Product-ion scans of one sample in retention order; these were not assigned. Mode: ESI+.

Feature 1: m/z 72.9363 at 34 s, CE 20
          Product m/z    Relative intensity
              55.9334                  1000
              57.1412                   184
              65.1019                   184
              67.3943                   184
              69.9259                   184

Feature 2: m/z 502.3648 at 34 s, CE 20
          Product m/z    Relative intensity
             121.0644                  1000
             294.9555                   595
             218.8946                   214
             241.9585                   214
             260.2616                   214
             333.0012                   214
             342.3064                   214
             359.3861                   214
             400.0505                   214
             426.4287                   214

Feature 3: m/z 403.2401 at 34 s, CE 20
          Product m/z    Relative intensity
             403.2406                  1000
              57.0554                   269
             326.8498                   261
             153.8828                   146
              41.0349                    69
             134.1211                    69
             201.7660                    69
             223.7534                    69
             264.3241                    69
             266.9626                    69
             297.0409                    69
             322.7108                    69
             339.8565                    69
             356.0567                    69
             392.3358                    69

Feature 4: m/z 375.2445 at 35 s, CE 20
          Product m/z    Relative intensity
             375.2453                  1000
              57.0678                   303
             256.8526                   246
             140.9108                   223
             217.2416                   194
              90.9772                   171
              41.9074                    43
              49.0523                    43
              51.9606                    43
              89.0227                    43
             217.0846                    43
             222.8586                    43
             230.0557                    43
             322.0166                    43

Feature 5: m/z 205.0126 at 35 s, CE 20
          Product m/z    Relative intensity
              84.9582                  1000
              54.9471                   453
             181.0560                   188
              40.9041                   141
              48.9181                   141
              66.0795                   141
              92.1218                   141
              95.0548                   141
             104.0494                   141
             149.0321                   141

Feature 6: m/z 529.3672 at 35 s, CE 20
          Product m/z    Relative intensity
              43.0535                  1000
             291.2292                   591
             292.2328                   409
              64.9296                   136
              89.0776                   136
             114.9537                   136
             127.1693                   136
             228.9937                   136
             251.9763                   136
             261.0990                   136
             262.8900                   136
             284.3503                   136
             285.7939                   136
             344.0651                   136
             442.0343                   136
             448.0091                   136
             457.1506                   136

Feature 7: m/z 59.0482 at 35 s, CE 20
          Product m/z    Relative intensity
              43.0174                  1000
              52.1693                   192

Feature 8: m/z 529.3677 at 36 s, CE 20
          Product m/z    Relative intensity
              45.0338                  1000
              83.0195                   369
             315.1747                   312
             291.2298                   254
             318.0021                   229
             138.9992                    74
             172.0896                    74
             192.1037                    74
             203.9912                    74
             219.9330                    74
             266.0876                    74
             284.8329                    74
             304.7426                    74
             315.0767                    74
             321.1823                    74
             348.6809                    74
             349.7265                    74
             457.6884                    74
             469.9552                    74
             491.5684                    74
             507.9201                    74
             508.6642                    74

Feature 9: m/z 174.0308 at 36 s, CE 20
          Product m/z    Relative intensity
              41.0380                  1000
              80.0378                   180
             153.0071                   180
             163.1673                   180

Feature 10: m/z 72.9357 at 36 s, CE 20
          Product m/z    Relative intensity
              55.9339                  1000
              49.2683                    82
              60.3208                    82

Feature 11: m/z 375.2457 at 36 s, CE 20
          Product m/z    Relative intensity
             375.2445                  1000
             160.8590                   333
             312.2897                   333
             341.2589                   153
              58.9083                    62
             202.8972                    62
             216.8438                    62
             233.0788                    62
             238.8976                    62
             268.8844                    62
             294.0875                    62
             316.1544                    62
             327.3977                    62

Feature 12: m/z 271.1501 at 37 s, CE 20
          Product m/z    Relative intensity
              45.0322                  1000
              67.0036                   643
             254.2461                   589
             143.1622                   161
             164.1565                   161
             243.8251                   161
             250.1633                   161
             253.1803                   161

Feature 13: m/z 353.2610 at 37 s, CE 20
          Product m/z    Relative intensity
             163.1087                  1000
              45.0344                   918
             353.2632                   475
             278.0205                   410
              45.0422                   279
              45.0496                   197
             149.1023                   180
              47.0402                   148
             146.9366                   148
             189.7950                   148
             238.2130                   148
             240.0699                   148
             243.1335                   148
             248.9516                   148
             250.0837                   148

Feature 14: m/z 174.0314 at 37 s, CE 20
          Product m/z    Relative intensity
              44.9909                  1000
              71.9525                   686
              80.0800                   177
              86.9265                   177
             125.8787                   177
             154.9065                   177

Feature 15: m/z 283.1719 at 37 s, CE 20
          Product m/z    Relative intensity
              45.0341                  1000
              43.0546                   517
             109.1001                   508
             116.1058                   369
              40.0261                   353
             101.9307                   328
             183.0445                   312
             192.9781                   312
             248.2382                   254
              57.9376                    74
              59.7023                    74
              62.3220                    74
              67.1468                    74
              83.5371                    74
              86.8474                    74
             106.5589                    74
             131.6913                    74
             151.3938                    74
             173.5898                    74
             216.5199                    74
             262.0548                    74
             270.5752                    74

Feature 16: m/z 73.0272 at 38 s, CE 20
          Product m/z    Relative intensity
              55.9356                  1000
              65.9569                   250

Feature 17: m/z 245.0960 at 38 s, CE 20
          Product m/z    Relative intensity
              57.0696                  1000
             131.0450                   970
             157.0620                   896
              67.9452                   806
              43.0535                   552
             193.9320                   478
             117.0418                   269

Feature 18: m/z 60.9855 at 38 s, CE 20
          Product m/z    Relative intensity
              64.9296                  1000
              64.9701                  1000
              70.0206                  1000
              73.0487                  1000
              80.0771                  1000
             100.5931                  1000
             126.3730                  1000
             131.4263                  1000
             155.4077                  1000
             161.0760                  1000
             161.2875                  1000
             201.1079                  1000
             201.2706                  1000
             202.7719                  1000
             236.1845                  1000
             238.4314                  1000
             279.1977                  1000
             308.4110                  1000
             318.0072                  1000
             344.3858                  1000
             355.9826                  1000
             363.1143                  1000
             414.3860                  1000
             439.8659                  1000
             576.8624                  1000
             591.1359                  1000
             607.8409                  1000
             621.6005                  1000
             631.0723                  1000
             633.0638                  1000
             697.1210                  1000
             799.4829                  1000

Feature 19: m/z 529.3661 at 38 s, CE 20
          Product m/z    Relative intensity
             191.1012                  1000
              93.0673                   974
             133.0822                   923
              57.0688                   897
             135.8594                   436
             403.2333                   333
             133.0131                   231
             148.9554                   231
             151.0034                   231
             176.8833                   231
             196.1087                   231
             211.0597                   231
             246.8185                   231
             253.9762                   231
             264.9326                   231
             303.2929                   231
             325.8723                   231
             365.8027                   231
             378.2376                   231
             431.3208                   231
             499.7424                   231

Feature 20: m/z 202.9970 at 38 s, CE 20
          Product m/z    Relative intensity
              56.9416                  1000
              94.0980                   265
             137.0383                   265
             181.9994                   265

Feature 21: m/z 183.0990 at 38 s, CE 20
          Product m/z    Relative intensity
              44.5043                  1000
              84.2655                  1000
              95.1882                  1000
              96.4328                  1000
             104.1552                  1000
             104.9443                  1000
             108.0144                  1000
             108.7704                  1000
             119.7480                  1000
             155.4979                  1000
             158.3844                  1000

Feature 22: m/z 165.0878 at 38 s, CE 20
          Product m/z    Relative intensity
              41.4933                  1000
              45.0660                  1000
              58.4940                  1000
             124.8615                  1000
             128.5876                  1000
             137.7125                  1000
             139.2513                  1000
             152.5175                  1000
             159.0140                  1000

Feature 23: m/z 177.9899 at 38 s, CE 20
          Product m/z    Relative intensity
              43.0187                  1000
             167.0204                   542
              59.0024                   153
             164.9549                   153

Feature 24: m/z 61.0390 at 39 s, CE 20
          Product m/z    Relative intensity
              50.9370                  1000

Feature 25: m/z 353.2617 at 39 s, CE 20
          Product m/z    Relative intensity
              45.0338                  1000
             327.0757                   633
             327.8468                   389
             188.9105                   367
             291.8909                   222
              87.9141                   100
              89.9206                   100
             121.1141                   100
             182.0587                   100
             222.1998                   100

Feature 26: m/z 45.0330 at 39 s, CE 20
          Product m/z    Relative intensity
              43.0547                  1000

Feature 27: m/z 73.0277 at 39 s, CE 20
          Product m/z    Relative intensity
              47.0100                  1000
              59.5469                  1000
              71.0476                  1000

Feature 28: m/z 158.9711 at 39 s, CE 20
          Product m/z    Relative intensity
              56.9633                  1000
              56.0025                   958
              56.9421                   944
              60.0526                   127
             122.1021                   127

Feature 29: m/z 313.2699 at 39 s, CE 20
          Product m/z    Relative intensity
              67.9344                  1000
             184.8948                   940
             214.9525                   700
              56.9412                   360
              48.9477                   180
              60.9278                   180
              68.9959                   180
              74.0799                   180
              98.1334                   180
             235.7403                   180
             246.1227                   180
             292.2924                   180
             300.3221                   180
             306.8562                   180

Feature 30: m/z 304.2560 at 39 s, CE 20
          Product m/z    Relative intensity
             196.9882                  1000
             108.9638                   663
             155.9650                   607
             209.0601                   584
             182.9607                   562
             130.9992                   506
             261.9986                   494
              45.0334                   449
             218.9848                   416
             219.1367                   405
             261.0146                   360
             231.9445                   326
             184.9607                   292
             172.9418                   259
              64.0008                   101
             145.1133                   101
             164.9065                   101
             198.2141                   101
             224.8834                   101
             262.8237                   101

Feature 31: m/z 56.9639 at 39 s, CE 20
          Product m/z    Relative intensity
              56.9638                  1000
              50.7375                    56

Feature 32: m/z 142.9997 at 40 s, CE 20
          Product m/z    Relative intensity
              40.9693                  1000
              56.9642                   673
              71.9525                   315
              84.9579                   315
              56.9475                   198
              68.9813                   198
             102.0244                   179
              56.9408                   154
             103.6508                   117
              44.4540                    56
              53.9668                    56
              70.2128                    56
              71.6716                    56
              73.3135                    56
              81.1072                    56
              87.5372                    56
             102.3664                    56
             123.4063                    56
             124.6561                    56
             128.6768                    56
             133.7719                    56

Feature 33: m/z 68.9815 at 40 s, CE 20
          Product m/z    Relative intensity
              59.7703                  1000
              66.2252                  1000

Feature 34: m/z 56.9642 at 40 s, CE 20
          Product m/z    Relative intensity
              56.9639                  1000
              41.6453                   130
              54.4853                   130

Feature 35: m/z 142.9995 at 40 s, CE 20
          Product m/z    Relative intensity
              40.9692                  1000
              71.9508                   714
              84.9582                   586
              56.9639                   424
              55.9580                   207
              40.0085                    86
              84.9284                    48
              53.2097                    31
              54.3508                    31
              66.9589                    31
              72.1701                    31
              84.0320                    31
             100.3001                    31
             111.4255                    31
             122.6097                    31
             123.8118                    31

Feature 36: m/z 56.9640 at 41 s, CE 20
          Product m/z    Relative intensity
              56.9638                  1000
              40.3092                    53
              44.2844                    53
              46.7077                    53
              54.9690                    53

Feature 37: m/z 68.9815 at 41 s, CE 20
          Product m/z    Relative intensity
              41.5257                  1000
              41.7529                  1000
              42.0316                  1000
              43.1682                  1000

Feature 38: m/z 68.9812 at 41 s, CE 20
          Product m/z    Relative intensity
              41.2930                  1000
              53.5083                  1000

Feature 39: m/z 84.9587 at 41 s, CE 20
          Product m/z    Relative intensity
              40.9693                  1000
              71.9508                   738
              56.9639                   504
              55.9564                    43
              41.9873                    31

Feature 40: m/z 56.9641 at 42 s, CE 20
          Product m/z    Relative intensity
              56.9641                  1000
              40.4015                    25
              43.4827                    17
              45.0090                    17
              51.5366                    17

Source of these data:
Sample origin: Homo sapiens
Acquired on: Bruker TIMS tof MS
Study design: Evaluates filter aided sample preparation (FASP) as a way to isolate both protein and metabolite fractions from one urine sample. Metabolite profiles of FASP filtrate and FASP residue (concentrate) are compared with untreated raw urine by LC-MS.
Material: urine
Extract: FASP filtrate
Run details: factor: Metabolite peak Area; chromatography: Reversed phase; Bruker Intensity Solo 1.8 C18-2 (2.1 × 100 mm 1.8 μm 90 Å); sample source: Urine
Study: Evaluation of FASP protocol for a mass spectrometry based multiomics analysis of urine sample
